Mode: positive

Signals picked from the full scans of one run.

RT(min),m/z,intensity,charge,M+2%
8.86,125.987,4.4e0,-,-
8.87,241.894,1.7e1,-,-
8.87,145.930,1.4e1,-,-
8.87,137.980,6.1e0,-,-
8.87,102.512,3.0e0,-,-
8.89,358.820,5.1e0,-,-
8.89,108.962,3.0e0,-,-
8.89,174.969,3.0e0,-,-
8.90,156.965,1.2e1,-,-
8.90,129.951,4.1e0,-,-
8.91,111.985,2.9e1,-,-
8.92,258.888,1.2e1,-,-
8.92,144.987,3.0e0,-,-
8.92,202.016,2.0e0,-,-
8.93,110.020,3.6e1,-,-
8.93,184.990,1.7e1,-,-
8.93,112.956,1.5e1,-,-
8.93,100.016,8.1e0,-,-
8.94,139.991,3.1e1,-,-
8.94,158.005,1.5e1,-,-
8.94,130.009,1.5e1,-,-
8.94,117.942,8.4e0,-,-
8.94,103.955,4.1e0,-,-
8.94,101.009,3.0e0,-,-
8.95,167.995,5.1e0,-,-
8.96,171.155,4.1e0,-,-
8.97,130.014,8.1e0,-,-
8.98,153.995,7.5e0,-,-
8.99,241.892,2.5e1,-,-
8.99,143.959,1.9e1,-,-
8.99,433.240,1.4e1,-,-
8.99,102.127,3.0e0,-,-
9.00,121.068,2.4e1,-,-
9.00,156.972,1.9e1,-,-
9.00,126.965,9.3e0,-,-
9.00,113.016,9.1e0,-,-
9.01,474.251,3.5e1,1,-
9.01,115.967,1.9e1,-,-
9.01,420.212,6.4e0,-,-
9.01,489.110,6.1e0,-,-
9.01,153.010,5.1e0,-,-
9.01,142.964,4.2e0,-,-
9.02,419.229,2.3e1,-,-
9.02,111.521,1.7e1,-,-
9.02,110.521,6.1e0,-,-
9.02,244.891,3.0e0,-,-
9.03,100.016,1.1e1,-,-
9.03,147.974,7.1e0,-,-
9.03,151.952,3.0e0,-,-
9.05,169.981,1.8e1,-,-
9.05,369.167,7.1e0,-,-
9.05,101.511,3.0e0,-,-
9.06,140.996,1.0e1,-,-
9.06,467.224,9.3e0,-,-
9.06,153.979,6.1e0,-,-
9.06,289.289,4.1e0,-,-
9.09,791.374,5.1e0,-,-
9.09,116.973,5.1e0,-,-
9.09,109.517,3.0e0,-,-
9.10,486.091,1.3e1,-,-
9.10,140.990,1.1e1,-,-
9.10,281.101,7.8e0,-,-
9.11,111.984,2.0e1,-,-
9.11,171.996,1.1e1,-,-
9.11,138.978,4.4e0,-,-
9.12,159.968,2.0e1,-,-
9.12,112.958,1.4e1,-,-
9.12,105.073,2.8e1,-,-
9.12,166.988,3.3e0,-,-
9.14,105.075,2.5e1,-,-
9.14,156.973,2.1e1,-,-
9.14,182.980,2.0e1,-,-
9.14,404.209,1.0e1,-,-
9.14,112.515,6.1e0,-,-
9.15,144.979,5.1e0,-,-
9.15,147.971,5.1e0,-,-
9.15,127.971,5.0e0,-,-
9.17,115.964,2.1e1,-,-
9.17,158.008,1.9e1,-,-
9.17,102.092,6.1e0,-,-
9.18,143.962,2.1e1,-,-
9.18,159.969,1.3e1,-,-
9.18,102.011,5.1e0,-,-
9.18,221.053,4.1e0,-,-
9.19,114.018,5.1e0,-,-
9.20,100.512,1.9e1,-,-
9.21,111.519,1.4e1,-,-
9.22,115.968,1.8e1,-,-
9.22,419.233,1.5e1,-,-
9.22,113.019,1.3e1,-,-
9.22,110.521,6.1e0,-,-
9.23,199.989,8.1e0,-,-
9.23,167.992,7.1e0,-,-
9.23,242.887,5.1e0,-,-
9.23,101.081,5.1e0,-,-
9.23,489.090,3.0e0,-,-
9.24,154.995,2.9e1,-,-
9.24,105.072,2.1e1,-,-
9.24,102.503,2.0e0,-,-
9.25,388.702,2.0e0,-,-
